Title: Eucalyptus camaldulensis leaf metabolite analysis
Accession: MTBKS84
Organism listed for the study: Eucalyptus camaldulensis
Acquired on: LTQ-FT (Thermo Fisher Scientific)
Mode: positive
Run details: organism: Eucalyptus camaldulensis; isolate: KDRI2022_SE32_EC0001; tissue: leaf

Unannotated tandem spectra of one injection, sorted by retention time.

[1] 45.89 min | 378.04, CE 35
'309.96': 100

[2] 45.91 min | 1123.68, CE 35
'863.44': 3
'994.60': 7
'1037.64': 4
'1065.62': 100
'1066.58': 3
'1095.62': 4
'1105.64': 26

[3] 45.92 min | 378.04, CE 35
'309.95': 100

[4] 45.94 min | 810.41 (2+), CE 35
'665.86': 9
'680.08': 51
'722.60': 13
'736.60': 100
'737.46': 7
'788.17': 18
'1065.49': 8
'1164.53': 16
'1165.55': 9
'1221.54': 7

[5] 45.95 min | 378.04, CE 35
'309.93': 100

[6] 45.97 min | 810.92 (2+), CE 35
'666.11': 14
'680.08': 50
'722.61': 13
'736.58': 100
'737.45': 8
'788.12': 19
'1065.48': 9
'1164.53': 16
'1165.59': 10
'1221.64': 8

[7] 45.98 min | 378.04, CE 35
'309.99': 100

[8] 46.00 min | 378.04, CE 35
'309.98': 100

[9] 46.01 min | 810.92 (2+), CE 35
'666.10': 14
'680.06': 53
'722.63': 14
'736.57': 100
'787.91': 12
'788.61': 10
'1065.48': 9
'1164.57': 19
'1165.57': 10
'1221.53': 8

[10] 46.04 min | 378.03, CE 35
'309.95': 100

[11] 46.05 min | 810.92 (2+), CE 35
'666.13': 14
'680.09': 50
'722.63': 14
'736.59': 100
'737.46': 7
'788.13': 18
'793.62': 8
'1065.53': 8
'1164.52': 16
'1165.57': 9

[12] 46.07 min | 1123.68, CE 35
'863.57': 2
'994.60': 7
'1037.61': 4
'1065.64': 100
'1066.67': 4
'1095.62': 4
'1105.65': 24

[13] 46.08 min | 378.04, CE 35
'309.98': 100

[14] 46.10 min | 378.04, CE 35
'309.94': 100

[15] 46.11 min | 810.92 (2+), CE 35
'666.07': 14
'679.87': 33
'680.49': 23
'722.66': 14
'736.58': 100
'787.89': 11
'788.61': 9
'1065.47': 8
'1164.50': 18
'1165.54': 8

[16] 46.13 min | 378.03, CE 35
'309.94': 100

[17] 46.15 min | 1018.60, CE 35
'526.08': 50
'832.95': 56
'834.28': 68
'881.71': 42
'925.46': 43
'932.19': 43
'958.09': 64
'960.65': 84
'974.43': 40
'1000.59': 100

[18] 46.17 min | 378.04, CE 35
'309.98': 100

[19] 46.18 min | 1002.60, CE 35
'478.35': 17
'549.25': 14
'695.47': 39
'711.38': 100
'751.10': 15
'752.11': 17
'801.47': 16
'884.44': 14
'966.88': 21
'984.37': 28

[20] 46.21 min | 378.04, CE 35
'309.97': 100

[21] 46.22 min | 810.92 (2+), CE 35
'666.08': 13
'679.85': 33
'680.50': 22
'722.63': 11
'736.57': 100
'788.07': 18
'1065.45': 8
'1164.58': 17
'1165.56': 10
'1221.56': 8

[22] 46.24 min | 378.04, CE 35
'309.99': 100

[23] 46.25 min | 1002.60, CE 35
'533.33': 46
'695.46': 100
'711.48': 89
'752.28': 23
'766.40': 16
'832.87': 21
'934.28': 19
'941.96': 16
'958.41': 15
'983.75': 34

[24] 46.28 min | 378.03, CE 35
'309.99': 100

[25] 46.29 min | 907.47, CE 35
'405.29': 3
'467.23': 12
'519.32': 6
'629.25': 100
'630.33': 3
'681.36': 75
'682.37': 3
'745.41': 16

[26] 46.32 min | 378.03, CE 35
'309.98': 100

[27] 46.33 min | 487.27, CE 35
'181.06': 3
'195.07': 9
'219.28': 12
'237.26': 12
'251.07': 17
'385.28': 5
'403.04': 5
'441.21': 4
'451.22': 6
'469.18': 100

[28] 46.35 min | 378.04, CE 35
'309.98': 100

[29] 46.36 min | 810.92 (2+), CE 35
'665.85': 10
'679.83': 35
'680.49': 24
'723.06': 10
'736.55': 100
'737.42': 10
'788.10': 22
'1065.46': 10
'1164.50': 21
'1165.57': 10

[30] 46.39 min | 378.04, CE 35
'309.97': 100

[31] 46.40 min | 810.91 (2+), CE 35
'666.08': 13
'680.11': 54
'722.41': 8
'736.64': 100
'787.90': 10
'788.59': 9
'1065.47': 8
'1164.55': 18
'1165.57': 9
'1221.58': 8

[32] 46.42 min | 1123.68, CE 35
'863.51': 2
'898.55': 2
'994.57': 8
'1037.64': 4
'1065.64': 100
'1066.63': 4
'1095.65': 4
'1105.64': 26

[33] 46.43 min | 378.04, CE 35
'309.96': 100

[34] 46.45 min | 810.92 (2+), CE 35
'665.84': 10
'680.04': 53
'722.64': 14
'736.59': 100
'787.86': 11
'788.54': 10
'793.19': 10
'1164.52': 18
'1165.56': 9
'1221.52': 7

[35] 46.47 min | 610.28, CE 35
'195.10': 14
'365.29': 12
'368.24': 11
'397.26': 93
'398.27': 27
'436.16': 15
'448.24': 100
'449.24': 28
'577.28': 22
'578.27': 9

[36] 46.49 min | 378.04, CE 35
'309.97': 100

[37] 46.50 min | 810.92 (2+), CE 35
'665.90': 10
'679.86': 33
'680.52': 27
'722.38': 8
'736.56': 100
'787.90': 11
'788.55': 10
'1065.48': 8
'1164.52': 21
'1165.55': 9

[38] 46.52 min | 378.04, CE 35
'310.00': 100

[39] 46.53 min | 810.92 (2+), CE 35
'666.07': 12
'679.87': 30
'680.52': 22
'722.46': 7
'736.58': 100
'788.12': 15
'793.22': 7
'1065.52': 7
'1164.51': 15
'1165.58': 9

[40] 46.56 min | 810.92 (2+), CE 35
'666.05': 23
'679.81': 52
'680.56': 32
'722.73': 29
'736.39': 100
'737.03': 68
'787.88': 18
'788.54': 13
'1164.52': 25
'1165.54': 14

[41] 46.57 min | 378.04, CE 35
'309.97': 100

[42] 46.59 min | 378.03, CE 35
'309.94': 100

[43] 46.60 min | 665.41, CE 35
'219.23': 5
'389.31': 8
'407.35': 31
'409.39': 6
'425.30': 5
'435.31': 19
'443.22': 5
'453.24': 100
'561.38': 4
'647.19': 15

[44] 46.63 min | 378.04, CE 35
'309.98': 100

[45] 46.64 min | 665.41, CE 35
'203.33': 4
'213.18': 4
'235.21': 4
'389.43': 8
'407.28': 33
'409.43': 10
'435.35': 19
'443.20': 7
'453.29': 100
'647.27': 17

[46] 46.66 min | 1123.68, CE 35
'863.50': 3
'994.65': 7
'1037.61': 4
'1065.61': 100
'1066.69': 3
'1095.63': 4
'1105.66': 25

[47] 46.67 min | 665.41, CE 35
'217.31': 3
'389.41': 10
'407.38': 32
'409.29': 9
'425.20': 5
'435.44': 13
'443.29': 6
'453.21': 100
'471.24': 3
'647.26': 13

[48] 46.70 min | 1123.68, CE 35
'863.52': 2
'994.56': 8
'1037.61': 4
'1065.64': 100
'1066.61': 3
'1095.66': 4
'1105.64': 24

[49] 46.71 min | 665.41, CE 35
'201.24': 3
'389.41': 7
'407.39': 29
'409.39': 9
'425.27': 4
'435.36': 18
'443.20': 12
'453.23': 100
'629.20': 4
'647.16': 16

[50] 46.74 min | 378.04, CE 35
'310.01': 100

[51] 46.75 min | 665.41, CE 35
'235.23': 3
'351.36': 3
'389.32': 6
'407.37': 31
'409.30': 8
'425.35': 6
'435.39': 16
'443.36': 9
'453.20': 100
'647.39': 15

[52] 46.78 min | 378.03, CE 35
'309.95': 100

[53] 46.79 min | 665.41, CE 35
'219.26': 5
'351.41': 5
'389.48': 9
'407.29': 43
'409.40': 5
'435.24': 16
'443.30': 11
'453.28': 100
'629.20': 5
'647.27': 23

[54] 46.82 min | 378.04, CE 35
'309.95': 100

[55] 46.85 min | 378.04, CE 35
'309.96': 100

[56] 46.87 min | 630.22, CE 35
'324.16': 13
'380.14': 100

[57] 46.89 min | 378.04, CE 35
'309.98': 100

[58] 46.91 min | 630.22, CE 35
'324.16': 13
'380.13': 100

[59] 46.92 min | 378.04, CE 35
'309.96': 100

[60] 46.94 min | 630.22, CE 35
'324.06': 12
'380.16': 100

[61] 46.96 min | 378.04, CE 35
'309.97': 100

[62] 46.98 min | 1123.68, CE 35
'863.49': 2
'994.62': 7
'1037.59': 4
'1065.61': 100
'1066.60': 3
'1095.66': 4
'1105.66': 23

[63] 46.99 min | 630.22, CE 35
'324.07': 12
'380.16': 100

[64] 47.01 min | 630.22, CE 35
'324.09': 12
'380.13': 100

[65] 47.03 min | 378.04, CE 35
'309.99': 100

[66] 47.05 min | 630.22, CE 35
'324.11': 12
'380.15': 100

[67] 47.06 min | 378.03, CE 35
'310.00': 100

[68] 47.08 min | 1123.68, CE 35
'863.49': 2
'994.59': 7
'1037.63': 4
'1065.61': 100
'1066.70': 4
'1095.63': 3
'1105.66': 24

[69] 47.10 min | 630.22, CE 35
'324.14': 12
'380.12': 100

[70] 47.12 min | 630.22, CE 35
'324.18': 12
'380.15': 100

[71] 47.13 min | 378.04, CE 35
'309.95': 100

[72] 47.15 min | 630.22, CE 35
'324.11': 12
'380.13': 100

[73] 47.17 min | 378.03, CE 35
'309.97': 100

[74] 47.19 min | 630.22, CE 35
'324.12': 13
'380.14': 100

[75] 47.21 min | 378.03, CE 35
'309.95': 100

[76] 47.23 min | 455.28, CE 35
'193.08': 5
'195.04': 100
'205.18': 14
'233.06': 30
'247.18': 9
'251.13': 82
'273.26': 6
'275.19': 12
'399.25': 6
'437.35': 6

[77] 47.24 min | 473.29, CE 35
'193.13': 7
'195.06': 86
'205.19': 14
'251.06': 99
'273.30': 6
'275.18': 6
'291.30': 4
'399.33': 3
'455.13': 100

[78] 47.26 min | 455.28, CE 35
'193.03': 6
'195.06': 100
'205.24': 14
'233.07': 30
'247.19': 10
'251.06': 86
'273.34': 7
'275.19': 14
'399.17': 7
'437.33': 6

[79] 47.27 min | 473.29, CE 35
'193.05': 7
'195.04': 93
'205.16': 12
'251.07': 100
'273.27': 6
'275.20': 8
'291.32': 4
'399.34': 3
'455.14': 98

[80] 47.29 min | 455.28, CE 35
'193.11': 5
'195.04': 100
'205.29': 13
'233.07': 32
'247.09': 10
'251.07': 93
'273.29': 6
'275.12': 12
'399.23': 7
'437.24': 6

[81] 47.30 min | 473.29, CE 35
'149.18': 2
'193.01': 6
'195.05': 84
'205.17': 12
'251.16': 97
'273.33': 6
'275.19': 7
'291.24': 4
'399.21': 2
'455.13': 100

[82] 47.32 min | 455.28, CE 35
'149.25': 5
'193.04': 5
'195.04': 100
'205.19': 14
'233.04': 30
'247.13': 9
'251.06': 85
'273.35': 6
'275.18': 12
'399.24': 8

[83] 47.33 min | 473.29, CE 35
'193.04': 6
'195.06': 88
'205.25': 12
'251.04': 100
'273.32': 5
'275.12': 7
'291.32': 4
'399.28': 2
'455.15': 96

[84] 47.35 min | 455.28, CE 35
'193.05': 6
'195.04': 100
'205.25': 14
'233.12': 29
'247.14': 9
'251.04': 85
'273.25': 7
'275.20': 13
'399.14': 7
'437.26': 5

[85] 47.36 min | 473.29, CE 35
'193.06': 6
'195.06': 88
'205.28': 12
'251.04': 98
'273.33': 6
'275.08': 8
'291.25': 5
'399.25': 3
'455.17': 100

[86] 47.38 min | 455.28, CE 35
'193.07': 6
'195.05': 100
'205.18': 15
'233.07': 31
'247.11': 9
'251.05': 82
'273.25': 7
'275.10': 12
'399.19': 7
'437.25': 5

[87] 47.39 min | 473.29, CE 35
'193.14': 6
'195.07': 91
'205.19': 14
'251.06': 100
'273.29': 5
'275.19': 7
'291.31': 5
'399.24': 2
'455.15': 96

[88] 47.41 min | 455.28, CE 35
'149.14': 5
'193.13': 6
'195.04': 100
'205.17': 15
'233.07': 32
'247.12': 10
'251.08': 87
'273.33': 7
'275.20': 11
'399.24': 7

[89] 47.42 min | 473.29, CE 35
'193.16': 5
'195.02': 74
'205.21': 12
'251.06': 91
'273.26': 5
'275.14': 7
'291.35': 4
'455.13': 100

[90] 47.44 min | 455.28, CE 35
'149.20': 5
'193.14': 6
'195.05': 100
'205.26': 14
'233.06': 32
'247.10': 10
'251.04': 85
'273.31': 8
'275.09': 13
'399.28': 8

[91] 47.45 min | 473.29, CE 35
'193.11': 7
'195.02': 82
'205.17': 12
'251.09': 100
'273.42': 5
'275.21': 8
'291.31': 5
'399.23': 3
'455.21': 96

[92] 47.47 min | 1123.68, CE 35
'863.64': 2
'994.60': 8
'1037.69': 5
'1065.62': 100
'1066.70': 4
'1095.61': 4
'1105.67': 25

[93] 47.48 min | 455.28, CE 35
'149.19': 5
'193.05': 6
'195.06': 100
'205.24': 16
'233.12': 30
'247.12': 10
'251.06': 87
'273.26': 7
'275.12': 13
'399.27': 8

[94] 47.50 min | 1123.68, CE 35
'863.40': 3
'994.58': 8
'1037.60': 4
'1065.62': 100
'1066.71': 4
'1095.67': 3
'1105.68': 24

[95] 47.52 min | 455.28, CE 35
'149.20': 5
'193.07': 6
'195.06': 100
'205.17': 14
'233.07': 31
'247.12': 10
'251.11': 81
'273.22': 6
'275.18': 12
'399.17': 8

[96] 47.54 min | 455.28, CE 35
'149.12': 5
'193.13': 6
'195.04': 100
'205.17': 15
'233.07': 30
'247.18': 10
'251.03': 82
'273.30': 6
'275.15': 14
'399.21': 8

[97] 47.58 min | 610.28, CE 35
'195.11': 15
'365.21': 12
'368.15': 10
'397.28': 96
'398.28': 30
'436.21': 13
'448.23': 100
'449.23': 33
'577.27': 20
'578.29': 12

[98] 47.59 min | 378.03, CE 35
'310.00': 100

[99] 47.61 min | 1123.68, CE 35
'863.45': 2
'994.58': 7
'1037.64': 4
'1065.63': 100
'1066.61': 3
'1095.60': 4
'1105.66': 24

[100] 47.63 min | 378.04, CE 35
'309.99': 100
